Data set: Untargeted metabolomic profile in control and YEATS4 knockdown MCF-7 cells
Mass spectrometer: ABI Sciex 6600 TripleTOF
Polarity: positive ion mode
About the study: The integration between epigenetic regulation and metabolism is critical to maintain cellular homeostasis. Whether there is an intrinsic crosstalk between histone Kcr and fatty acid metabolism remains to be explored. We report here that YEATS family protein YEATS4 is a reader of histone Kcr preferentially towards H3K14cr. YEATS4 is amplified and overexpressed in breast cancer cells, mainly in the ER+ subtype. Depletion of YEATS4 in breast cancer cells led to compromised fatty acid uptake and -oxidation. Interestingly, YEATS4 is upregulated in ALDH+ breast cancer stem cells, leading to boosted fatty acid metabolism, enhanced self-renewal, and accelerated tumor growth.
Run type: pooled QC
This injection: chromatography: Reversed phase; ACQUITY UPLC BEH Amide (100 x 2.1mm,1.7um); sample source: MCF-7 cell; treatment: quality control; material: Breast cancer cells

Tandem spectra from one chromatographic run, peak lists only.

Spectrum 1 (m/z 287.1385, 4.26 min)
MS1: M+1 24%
mass | height [%]
69.0704 | 20
82.9951 | 40
86.1016 | 60
104.1110 | 100
111.0189 | 20
138.0630 | 20
147.0134 | 20
154.0444 | 20
156.0376 | 80
158.0559 | 60
161.0167 | 20
170.0549 | 80
171.0551 | 20
172.0694 | 20
172.9591 | 20
174.0532 | 40
241.1391 | 40
287.1351 | 40

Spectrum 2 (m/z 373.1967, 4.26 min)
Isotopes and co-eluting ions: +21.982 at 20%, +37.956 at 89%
mass | height [%]
86.0951 | 4
104.1095 | 12
112.0698 | 8
184.0892 | 100
202.0976 | 12
212.0796 | 8
214.9669 | 8
226.0158 | 8
242.0981 | 94
243.1292 | 21
244.0240 | 8
253.1148 | 8
256.9706 | 8
260.1071 | 21
314.0726 | 8
325.1776 | 21
355.1866 | 8
373.2001 | 21

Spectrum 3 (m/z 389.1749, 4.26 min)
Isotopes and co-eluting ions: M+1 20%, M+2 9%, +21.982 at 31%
mass | height [%]
128.0051 | 5
184.0853 | 2
186.0469 | 2
200.0689 | 15
210.0521 | 4
240.0644 | 5
258.0735 | 100
276.0842 | 7

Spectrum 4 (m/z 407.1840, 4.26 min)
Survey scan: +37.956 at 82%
mass | height [%]
104.1138 | 24
105.0970 | 12
118.0617 | 12
120.9253 | 12
128.0083 | 24
184.0930 | 36
187.8320 | 12
194.8770 | 12
200.0689 | 24
224.0636 | 12
240.0666 | 24
242.0981 | 59
258.0825 | 100
276.0842 | 36
277.1080 | 24
287.0899 | 12
312.1429 | 24
321.1404 | 24

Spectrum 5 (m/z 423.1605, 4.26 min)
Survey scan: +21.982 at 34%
mass | height [%]
140.0767 | 4
200.0689 | 14
210.0460 | 4
240.0688 | 4
242.1091 | 4
243.0371 | 4
258.0712 | 100
276.0842 | 7
278.7363 | 4
290.0071 | 4
301.1110 | 7
302.2412 | 4
316.9834 | 4
320.1263 | 4
337.1203 | 14
346.1311 | 4
363.0751 | 4
407.1993 | 4

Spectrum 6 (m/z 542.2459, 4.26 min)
mass | height [%]
156.8338 | 3
200.0669 | 6
224.9079 | 3
258.0780 | 9
259.0882 | 3
285.0409 | 3
309.0741 | 3
337.1048 | 3
363.1313 | 6
364.7480 | 3
372.7496 | 3
381.1151 | 3
394.1302 | 3
409.8638 | 3
411.1480 | 100
422.0508 | 3
429.1657 | 6
542.2463 | 9

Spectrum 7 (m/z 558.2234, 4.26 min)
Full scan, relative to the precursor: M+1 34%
mass | height [%]
379.1012 | 3
411.1337 | 3
427.1272 | 100
445.1233 | 3
492.6702 | 3
558.2278 | 14

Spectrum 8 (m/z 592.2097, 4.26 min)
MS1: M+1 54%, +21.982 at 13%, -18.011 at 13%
mass | height [%]
122.0033 | 4
140.0750 | 4
183.8661 | 4
200.0570 | 4
202.0277 | 8
269.1002 | 4
318.0903 | 4
324.7241 | 4
359.0241 | 4
360.4235 | 4
409.1158 | 8
427.1243 | 63
461.1155 | 100
470.1891 | 8
479.1327 | 8
526.2035 | 8
558.2278 | 8
592.2100 | 43

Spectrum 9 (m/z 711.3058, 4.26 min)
mass | height [%]
97.1241 | 6
140.0750 | 13
220.1866 | 6
233.7697 | 6
287.1447 | 6
345.3942 | 6
375.1575 | 6
375.8465 | 6
392.3187 | 6
396.7348 | 6
413.0880 | 13
417.2172 | 6
427.1243 | 13
461.1035 | 19
493.8219 | 6
556.8076 | 6
580.0262 | 6
580.2192 | 100

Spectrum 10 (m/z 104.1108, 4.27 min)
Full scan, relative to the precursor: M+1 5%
mass | height [%]
43.0194 | 2
44.0524 | 35
45.0373 | 30
58.0683 | 81
59.0761 | 6
60.0839 | 100
104.1110 | 11

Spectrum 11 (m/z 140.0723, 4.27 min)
mass | height [%]
44.0505 | 7
45.0344 | 6
54.9864 | 42
56.9652 | 7
58.0662 | 93
59.0772 | 3
60.0828 | 100
71.9532 | 23
96.0826 | 3
98.9777 | 62
104.1095 | 23

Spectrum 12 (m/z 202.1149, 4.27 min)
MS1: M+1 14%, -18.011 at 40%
mass | height [%]
43.0194 | 6
54.9854 | 14
67.0530 | 6
71.9521 | 6
85.0679 | 6
91.0585 | 8
96.0840 | 6
98.0237 | 11
98.9777 | 26
100.9829 | 6
102.9712 | 6
118.0678 | 43
119.0763 | 88
121.0860 | 6
124.0828 | 6
142.0948 | 6
143.0127 | 8
156.0445 | 100

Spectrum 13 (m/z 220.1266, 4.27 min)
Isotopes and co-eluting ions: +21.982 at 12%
mass | height [%]
43.0194 | 26
45.0344 | 7
57.0703 | 19
59.0491 | 16
67.0553 | 23
69.0727 | 11
70.0291 | 24
72.0463 | 57
73.0289 | 8
85.0667 | 30
90.0568 | 100
95.0508 | 22
96.0812 | 11
98.0264 | 60
103.0782 | 9
113.0643 | 10
124.0812 | 50
142.0898 | 12

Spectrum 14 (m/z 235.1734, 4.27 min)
mass | height [%]
55.0563 | 3
57.0724 | 5
58.0673 | 4
59.0740 | 7
70.0303 | 7
72.0463 | 9
85.0679 | 7
90.0568 | 28
95.0494 | 5
98.0264 | 9
103.0796 | 5
104.1095 | 4
118.0892 | 100
124.0781 | 23
132.1063 | 4
142.0915 | 5
184.0986 | 5
202.1116 | 4

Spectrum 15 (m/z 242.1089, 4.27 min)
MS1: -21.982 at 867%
mass | height [%]
54.9844 | 4
56.9652 | 13
76.1089 | 4
83.0028 | 4
91.8703 | 4
98.9791 | 100
99.9841 | 24
100.9589 | 4
101.9498 | 4
108.0128 | 4
112.0475 | 9
118.0938 | 13
141.0480 | 9
153.0622 | 9
157.0908 | 9
160.0071 | 9
170.0512 | 9
242.1068 | 13

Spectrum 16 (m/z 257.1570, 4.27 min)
mass | height [%]
54.9864 | 3
58.0673 | 3
71.9521 | 3
74.0993 | 3
80.9959 | 4
84.9967 | 3
86.1003 | 3
96.0798 | 15
98.9777 | 89
100.0769 | 3
112.9239 | 3
114.9520 | 3
128.9864 | 3
140.0717 | 100
154.9387 | 4
170.0952 | 4
172.0675 | 8
216.0624 | 11

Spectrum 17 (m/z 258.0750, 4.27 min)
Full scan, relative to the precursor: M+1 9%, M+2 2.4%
mass | height [%]
55.9830 | 3
56.9652 | 3
83.9775 | 9
84.9578 | 3
86.0989 | 3
98.9763 | 67
99.9757 | 3
111.0130 | 3
128.0067 | 100
137.9953 | 6
140.0700 | 11
141.0714 | 3
146.0199 | 3
156.0006 | 10
157.0239 | 3
192.0406 | 6
200.0669 | 15
210.0480 | 10

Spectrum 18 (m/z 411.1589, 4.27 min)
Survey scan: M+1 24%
mass | height [%]
70.8891 | 13
86.1003 | 13
98.9805 | 38
128.0051 | 51
156.0059 | 38
230.0756 | 25
232.0346 | 25
239.0073 | 25
280.0540 | 83
281.0922 | 93
291.0754 | 38
312.0633 | 25
328.0475 | 51
329.0563 | 91
363.1285 | 63
370.1411 | 25
393.1486 | 73
411.1564 | 100

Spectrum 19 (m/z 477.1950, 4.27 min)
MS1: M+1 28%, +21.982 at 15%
mass | height [%]
128.0035 | 3
240.0622 | 3
258.0734 | 100
276.0842 | 8
280.0540 | 3
281.0898 | 3
286.1785 | 3
328.0450 | 3
329.1226 | 3
347.1227 | 10
360.1487 | 3
367.1756 | 5
388.1404 | 7
411.1764 | 5
429.1656 | 5
441.1618 | 8
459.1920 | 29
477.1935 | 74

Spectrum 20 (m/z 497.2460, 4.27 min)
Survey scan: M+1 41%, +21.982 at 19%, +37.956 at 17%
mass | height [%]
74.0606 | 25
120.0829 | 100
185.0973 | 34
203.1098 | 17
221.1322 | 34
231.1235 | 17
249.1372 | 17
258.0824 | 34
259.1130 | 42
277.1289 | 25
332.1841 | 25
347.1357 | 25
350.1929 | 25
378.1849 | 17
456.2094 | 17
461.2210 | 25
477.2119 | 42
479.2249 | 25

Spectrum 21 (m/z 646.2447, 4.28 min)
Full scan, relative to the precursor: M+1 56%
mass | height [%]
54.9719 | 2
81.8875 | 2
120.0860 | 2
132.1063 | 5
140.0750 | 2
221.1239 | 2
229.9264 | 2
249.1239 | 2
259.1130 | 2
268.1672 | 2
339.1100 | 2
380.9586 | 2
385.0594 | 2
497.1189 | 5
515.1432 | 100
561.6597 | 5
586.1957 | 5
646.2530 | 7

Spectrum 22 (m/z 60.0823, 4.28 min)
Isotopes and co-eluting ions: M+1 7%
mass | height [%]
42.0342 | 5
43.0296 | 86
44.0496 | 100
45.0599 | 5
57.1637 | 2
60.0817 | 2

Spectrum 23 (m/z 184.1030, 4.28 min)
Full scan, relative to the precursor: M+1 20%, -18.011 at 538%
mass | height [%]
67.0553 | 3
82.9990 | 100
84.9967 | 2
95.0494 | 7
96.0826 | 2
101.0098 | 27
101.9512 | 4
111.0056 | 35
124.0781 | 8

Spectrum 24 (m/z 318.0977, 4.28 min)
mass | height [%]
83.0015 | 8
86.0989 | 24
98.9763 | 8
120.0860 | 6
128.0067 | 64
132.1079 | 8
156.0006 | 10
176.0706 | 6
178.0435 | 17
187.0469 | 31
196.0519 | 8
200.0649 | 63
210.0541 | 10
218.0750 | 6
240.0600 | 16
256.9728 | 10
258.0734 | 100
276.0842 | 8

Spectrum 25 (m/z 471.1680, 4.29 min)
mass | height [%]
126.8898 | 7
128.8779 | 7
174.0661 | 4
178.0435 | 7
181.9218 | 4
184.9501 | 4
187.0469 | 4
188.0843 | 4
200.0629 | 4
213.0446 | 4
254.0121 | 7
258.0689 | 14
328.0552 | 11
329.0461 | 11
340.0683 | 18
358.1272 | 7
363.1125 | 11
411.1450 | 100

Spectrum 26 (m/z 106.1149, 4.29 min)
mass | height [%]
41.0388 | 8
42.0351 | 8
43.0434 | 8
44.0533 | 25
44.9006 | 7
45.0590 | 25
46.0387 | 41
47.0406 | 25
47.9656 | 7
51.0234 | 7
58.0651 | 41
59.0697 | 33
60.0839 | 100
61.0859 | 33
62.0884 | 16
62.9072 | 8
91.0572 | 8
96.9552 | 8

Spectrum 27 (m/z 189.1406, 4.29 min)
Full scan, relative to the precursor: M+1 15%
mass | height [%]
58.0662 | 8
59.0589 | 4
60.0567 | 21
62.9797 | 4
64.9546 | 4
70.0656 | 100
95.0591 | 4
98.0640 | 4
106.9652 | 8
118.0663 | 4
119.0717 | 8
130.0966 | 4
137.1711 | 4
137.8369 | 4
140.9329 | 4
143.0749 | 8
147.0577 | 4
159.9680 | 4

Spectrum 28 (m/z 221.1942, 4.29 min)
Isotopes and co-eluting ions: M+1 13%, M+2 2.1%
mass | height [%]
60.0828 | 4
104.1095 | 100

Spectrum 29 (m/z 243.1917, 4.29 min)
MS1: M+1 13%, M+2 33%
mass | height [%]
60.0817 | 5
104.1095 | 100

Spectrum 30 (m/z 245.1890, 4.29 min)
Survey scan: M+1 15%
mass | height [%]
60.0839 | 4
67.9827 | 3
102.9698 | 3
104.1095 | 100

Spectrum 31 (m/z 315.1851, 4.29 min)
mass | height [%]
60.0828 | 3
98.9777 | 3
104.1110 | 100
173.0719 | 2
256.9729 | 3

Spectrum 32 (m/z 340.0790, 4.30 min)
mass | height [%]
86.1016 | 17
98.9777 | 22
104.1081 | 22
111.0101 | 11
120.0829 | 51
132.1031 | 28
141.9893 | 11
154.9353 | 11
170.0530 | 22
177.9873 | 11
193.0860 | 11
222.0528 | 17
240.9951 | 17
250.0542 | 17
256.9684 | 80
257.9741 | 100
280.0588 | 17
320.1313 | 17

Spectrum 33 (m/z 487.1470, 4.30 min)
mass | height [%]
98.9791 | 11
157.9146 | 6
160.9097 | 6
162.1439 | 6
164.8682 | 6
176.0800 | 11
179.2250 | 11
328.0552 | 17
329.0564 | 11
356.0505 | 23
379.0957 | 11
386.0557 | 11
386.4258 | 11
397.1212 | 11
405.0893 | 11
427.1301 | 100
477.8108 | 11
478.6960 | 11

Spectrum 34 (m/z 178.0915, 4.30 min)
mass | height [%]
41.0379 | 16
58.0673 | 18
77.9181 | 16
83.9479 | 18
91.0518 | 18
92.0510 | 18
97.0203 | 18
119.0947 | 55
120.9747 | 16
122.0669 | 36
122.9801 | 16
123.1672 | 16
125.0820 | 16
126.0900 | 16
127.0672 | 16
132.0854 | 100
134.0941 | 18
160.0871 | 36

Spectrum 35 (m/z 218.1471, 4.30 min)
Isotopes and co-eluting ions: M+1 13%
mass | height [%]
57.0342 | 2
60.0828 | 3
85.0317 | 100

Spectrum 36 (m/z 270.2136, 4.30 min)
mass | height [%]
60.0806 | 3
85.0317 | 21
104.1095 | 100

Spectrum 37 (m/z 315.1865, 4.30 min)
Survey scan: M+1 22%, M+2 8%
mass | height [%]
60.0806 | 2
98.9777 | 3
104.1110 | 100
256.9796 | 2

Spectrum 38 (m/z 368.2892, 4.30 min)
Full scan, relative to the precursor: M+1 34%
mass | height [%]
60.0806 | 2
87.0994 | 2
104.1081 | 100
110.0792 | 2
120.0783 | 2
156.0849 | 2
172.9480 | 2
210.0582 | 2
236.9304 | 2
243.9494 | 2
268.0315 | 3
286.0407 | 7
327.1370 | 2

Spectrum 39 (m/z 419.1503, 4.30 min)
mass | height [%]
71.0904 | 34
85.1043 | 52
144.1528 | 17
149.0275 | 52
170.8787 | 17
177.0922 | 17
230.0650 | 34
258.0735 | 100
260.9646 | 34
286.0359 | 52
301.1549 | 69
302.0067 | 34
312.9255 | 34
357.1306 | 34
372.0092 | 34
383.1508 | 34
399.1317 | 52
400.4272 | 34

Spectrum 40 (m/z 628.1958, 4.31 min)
mass | height [%]
162.8659 | 5
194.8162 | 5
217.8841 | 5
221.0947 | 5
235.1125 | 5
245.3012 | 5
248.1002 | 5
257.1689 | 5
272.0476 | 5
277.0799 | 5
282.9308 | 5
289.0912 | 5
291.2530 | 5
296.8027 | 5
390.0395 | 5
486.0482 | 11
540.4185 | 11
628.1962 | 100

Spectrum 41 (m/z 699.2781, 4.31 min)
mass | height [%]
151.8164 | 4
171.2114 | 4
189.1962 | 4
191.8246 | 4
253.2333 | 9
271.7371 | 4
274.0843 | 9
275.9441 | 4
281.8845 | 9
295.0572 | 4
302.9575 | 4
314.3167 | 4
317.3638 | 4
362.0341 | 4
555.0646 | 9
628.2103 | 9
697.1234 | 9
699.2734 | 100

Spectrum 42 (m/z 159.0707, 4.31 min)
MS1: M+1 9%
mass | height [%]
42.0333 | 3
52.0169 | 3
54.9875 | 26
56.9673 | 3
65.0486 | 3
71.9532 | 13
81.0250 | 3
85.0303 | 3
91.0585 | 3
96.9344 | 3
98.9776 | 100
100.9716 | 3
103.0553 | 3
115.0560 | 13
117.0590 | 13
130.0692 | 7
132.0901 | 7
142.0780 | 7

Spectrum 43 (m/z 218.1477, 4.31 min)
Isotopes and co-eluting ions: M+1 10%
mass | height [%]
60.0828 | 3
85.0316 | 100

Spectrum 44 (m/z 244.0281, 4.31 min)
mass | height [%]
60.0806 | 2
85.0316 | 100
104.1095 | 7
105.1142 | 6
144.1054 | 3

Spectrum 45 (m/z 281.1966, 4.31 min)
mass | height [%]
46.9279 | 4
67.0265 | 4
98.9762 | 8
101.0083 | 4
103.1081 | 4
104.1095 | 100
105.1113 | 12
110.1469 | 4
149.0257 | 8
151.0415 | 12
154.0391 | 4
170.0346 | 4
181.0054 | 3
182.8099 | 3
194.9337 | 8
198.9849 | 8
204.0301 | 4
253.0051 | 4

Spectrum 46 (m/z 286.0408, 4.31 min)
mass | height [%]
56.9662 | 51
67.9826 | 51
86.0963 | 67
98.9762 | 34
104.1080 | 34
112.9238 | 34
132.1079 | 34
140.0467 | 34
147.0167 | 67
154.9369 | 84
160.0461 | 34
172.9461 | 51
174.0271 | 34
176.0445 | 51
184.9519 | 51
186.0276 | 34
200.9782 | 51
204.0421 | 100

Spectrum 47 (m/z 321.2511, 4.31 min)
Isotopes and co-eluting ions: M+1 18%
mass | height [%]
60.0806 | 4
104.1095 | 100

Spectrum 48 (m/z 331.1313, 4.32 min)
mass | height [%]
56.9673 | 4
69.0692 | 4
86.0976 | 7
98.9749 | 46
104.1095 | 51
112.0087 | 50
138.0266 | 7
140.0417 | 4
152.0397 | 4
153.0239 | 9
156.0006 | 100
170.0547 | 29
174.0104 | 4
188.0688 | 7
214.9688 | 7
230.0841 | 40
243.1136 | 7
287.1064 | 7

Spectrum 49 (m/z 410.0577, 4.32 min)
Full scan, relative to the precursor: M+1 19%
mass | height [%]
74.9327 | 2
132.1030 | 2
155.9988 | 4
170.0547 | 2
204.0421 | 5
214.9626 | 25
230.0755 | 4
238.0088 | 5
252.0604 | 10
256.9862 | 2
269.9721 | 2
270.9753 | 3
281.0614 | 2
310.0233 | 2
325.0456 | 3
328.0474 | 100
346.0576 | 8
369.1061 | 8

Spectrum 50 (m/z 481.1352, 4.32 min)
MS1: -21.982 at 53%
mass | height [%]
180.9827 | 3
183.0076 | 3
194.2182 | 3
204.0421 | 3
212.9870 | 3
230.0777 | 10
252.0626 | 14
256.9839 | 17
286.0381 | 7
290.0979 | 7
320.1110 | 7
328.0525 | 45
359.0239 | 7
368.0458 | 7
398.9743 | 7
399.1259 | 100
417.1336 | 14
481.1340 | 65

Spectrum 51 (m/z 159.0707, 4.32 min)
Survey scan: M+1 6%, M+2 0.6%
mass | height [%]
54.9875 | 39
56.9673 | 3
71.9544 | 12
76.9387 | 3
85.0381 | 3
88.0951 | 3
93.9428 | 3
98.9790 | 100
100.9716 | 6
115.0620 | 6
116.0546 | 3
117.0620 | 12
130.0708 | 9
131.0632 | 3
132.0853 | 6
133.8224 | 3
140.0533 | 3
142.0713 | 3

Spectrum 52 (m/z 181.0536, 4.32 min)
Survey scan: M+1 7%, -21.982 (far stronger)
mass | height [%]
54.9864 | 9
71.9532 | 4
98.9790 | 100

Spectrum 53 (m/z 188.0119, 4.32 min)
mass | height [%]
54.9875 | 4
56.9631 | 3
71.9532 | 9
91.0572 | 3
98.9776 | 100
115.0605 | 3
117.0757 | 3
118.0677 | 14
143.0765 | 5
144.0852 | 3
146.0708 | 3

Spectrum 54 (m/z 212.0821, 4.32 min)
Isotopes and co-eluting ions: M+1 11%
mass | height [%]
82.0669 | 4
85.0135 | 1
93.0582 | 1
99.0308 | 1
114.0047 | 1
124.0248 | 1
125.0411 | 1
126.0394 | 6
139.0489 | 1
153.0656 | 1
166.0721 | 13
167.0824 | 30
168.0885 | 6
170.0309 | 7
171.0422 | 5
194.0714 | 1
197.0567 | 9
212.0815 | 100

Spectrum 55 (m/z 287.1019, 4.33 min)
mass | height [%]
54.9885 | 3
68.9863 | 6
81.9982 | 3
86.0976 | 3
87.0955 | 3
97.9972 | 3
98.9790 | 100
104.1123 | 16
112.0117 | 16
115.9834 | 6
142.0060 | 6
148.0169 | 6
154.9404 | 6
156.0023 | 28
170.0547 | 6
174.0141 | 6
205.0310 | 6
226.0769 | 6

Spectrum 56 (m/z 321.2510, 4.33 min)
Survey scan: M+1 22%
mass | height [%]
60.0817 | 2
104.1109 | 100

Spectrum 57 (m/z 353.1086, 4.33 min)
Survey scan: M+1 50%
mass | height [%]
56.9652 | 4
58.0662 | 4
67.9803 | 4
86.0924 | 4
98.9762 | 8
104.1080 | 100
147.0150 | 6
182.9904 | 8
186.0794 | 4
188.0091 | 14
198.9809 | 29
204.0381 | 17
216.9929 | 4
236.0528 | 4
291.0705 | 8
294.0416 | 4
309.0936 | 4
312.0706 | 16

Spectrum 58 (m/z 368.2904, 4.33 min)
mass | height [%]
102.9569 | 2
104.1080 | 100
188.0091 | 2
204.0401 | 2
210.0581 | 3
268.0313 | 3
286.0405 | 4

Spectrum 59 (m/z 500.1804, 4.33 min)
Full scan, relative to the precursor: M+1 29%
mass | height [%]
104.1095 | 19
139.0970 | 9
204.0341 | 9
241.9996 | 9
256.9682 | 14
281.0473 | 9
313.0496 | 9
319.1110 | 9
325.0507 | 19
335.1387 | 9
335.9753 | 9
357.1171 | 9
368.0350 | 9
369.1223 | 24
399.1230 | 100
417.1393 | 14
440.0612 | 9
456.1582 | 55

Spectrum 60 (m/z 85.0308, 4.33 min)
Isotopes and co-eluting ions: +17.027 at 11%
mass | height [%]
40.9138 | 29
42.0369 | 100
44.0123 | 33
44.9986 | 33
50.0165 | 29
52.0281 | 29
55.0208 | 29
56.8889 | 29
57.0363 | 33
59.0426 | 29
60.0697 | 29
61.9279 | 29
72.9761 | 29
74.9413 | 29
82.9887 | 29
85.0316 | 33

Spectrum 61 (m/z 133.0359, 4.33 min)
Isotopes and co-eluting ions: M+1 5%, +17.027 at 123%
mass | height [%]
40.0296 | 8
41.0397 | 41
42.0424 | 46
43.0563 | 27
44.0487 | 100
45.0533 | 74
53.0396 | 11
56.0524 | 8
57.0596 | 8
58.0619 | 11
58.9973 | 14
61.0101 | 54
69.0704 | 25
70.0738 | 73
70.9980 | 30
72.0021 | 17
86.0976 | 26
87.1007 | 90

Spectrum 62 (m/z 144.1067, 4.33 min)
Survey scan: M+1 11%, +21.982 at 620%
mass | height [%]
43.9536 | 40
44.9694 | 20
46.9963 | 20
56.0482 | 20
57.0352 | 20
58.0662 | 40
58.9800 | 60
61.0112 | 40
70.0761 | 20
75.9471 | 60
84.0857 | 60
84.9772 | 20
86.1028 | 20
87.0994 | 40
89.0660 | 20
95.9201 | 20
102.9755 | 100
125.9606 | 20

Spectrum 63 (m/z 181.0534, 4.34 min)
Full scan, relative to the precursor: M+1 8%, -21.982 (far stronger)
mass | height [%]
54.9864 | 7
71.9532 | 5
98.9777 | 100

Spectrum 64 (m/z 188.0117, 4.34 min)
mass | height [%]
54.9854 | 5
56.9652 | 5
71.9532 | 9
72.0832 | 3
79.9872 | 2
81.9969 | 6
86.9644 | 2
91.0505 | 3
93.9987 | 3
98.9777 | 100
103.9275 | 3
115.0575 | 3
117.0697 | 3
118.0678 | 29
142.0697 | 3
143.0799 | 5
144.0835 | 4
146.0657 | 5

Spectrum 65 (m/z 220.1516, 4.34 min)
mass | height [%]
57.0331 | 4
59.0383 | 2
60.0817 | 9
61.0859 | 2
72.0486 | 2
85.0303 | 100
86.0337 | 47
87.0352 | 88
90.0555 | 2
145.1093 | 2

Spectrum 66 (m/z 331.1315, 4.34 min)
mass | height [%]
56.9663 | 21
67.9815 | 7
71.9377 | 7
72.9629 | 7
79.9847 | 7
86.0963 | 14
98.9791 | 55
102.9555 | 14
112.0117 | 35
120.0829 | 14
138.0217 | 14
140.0085 | 14
153.0257 | 21
155.9989 | 100
170.0548 | 28
174.0272 | 14
188.0111 | 14
230.0799 | 64

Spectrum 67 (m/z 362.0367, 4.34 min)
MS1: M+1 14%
mass | height [%]
98.9777 | 25
154.9405 | 25
169.0264 | 25
170.0621 | 25
172.9498 | 38
190.0069 | 51
214.9586 | 100
217.0012 | 25
231.0786 | 25
232.9603 | 25
256.9683 | 25
260.9645 | 51
269.9769 | 25
270.9799 | 51
301.1475 | 25
302.1555 | 51
303.1531 | 25
321.1227 | 25

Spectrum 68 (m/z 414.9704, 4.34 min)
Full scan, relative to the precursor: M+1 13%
mass | height [%]
98.9791 | 23
167.8026 | 12
169.0173 | 12
186.0852 | 12
189.9895 | 12
190.1968 | 12
202.8835 | 12
206.7876 | 12
225.9777 | 12
230.9931 | 12
241.1128 | 12
243.0524 | 35
244.0218 | 12
256.9660 | 100
270.0554 | 35
312.0807 | 23
314.0849 | 23
329.1047 | 23

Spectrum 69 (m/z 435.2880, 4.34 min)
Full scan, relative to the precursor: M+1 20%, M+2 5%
mass | height [%]
60.0817 | 2
85.0303 | 9
159.0716 | 5
218.1455 | 100

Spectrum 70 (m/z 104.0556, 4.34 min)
mass | height [%]
42.0360 | 2
44.0515 | 36
45.0363 | 36
58.0683 | 66
59.0761 | 6
60.0839 | 100

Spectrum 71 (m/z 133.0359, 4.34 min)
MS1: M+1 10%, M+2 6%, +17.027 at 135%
mass | height [%]
40.0278 | 8
41.0379 | 32
42.0424 | 31
43.0563 | 15
44.0496 | 66
44.9788 | 53
46.9972 | 8
49.0127 | 9
58.0662 | 45
58.9962 | 27
60.0817 | 86
61.0112 | 100
70.0738 | 42
70.9944 | 36
72.0033 | 54
86.0976 | 10
87.1007 | 54
104.1081 | 16

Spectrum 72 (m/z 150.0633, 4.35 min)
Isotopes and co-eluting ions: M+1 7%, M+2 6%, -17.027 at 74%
mass | height [%]
56.0514 | 66
61.0123 | 100
74.0255 | 5
87.0286 | 4

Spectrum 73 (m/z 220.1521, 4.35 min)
mass | height [%]
56.0514 | 24
57.0352 | 4
60.0828 | 12
61.0123 | 41
85.0303 | 100
86.0337 | 55
87.0352 | 78
146.1116 | 2

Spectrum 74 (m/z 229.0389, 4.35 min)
mass | height [%]
56.9652 | 76
70.0667 | 11
71.9556 | 9
79.9810 | 9
81.9982 | 100
85.0316 | 14
86.0324 | 9
86.9591 | 13
94.0001 | 34
98.9595 | 15
102.9555 | 9
103.9260 | 44
109.9921 | 9
112.0103 | 14
115.9865 | 9
118.9475 | 13
139.9868 | 13
142.0043 | 38
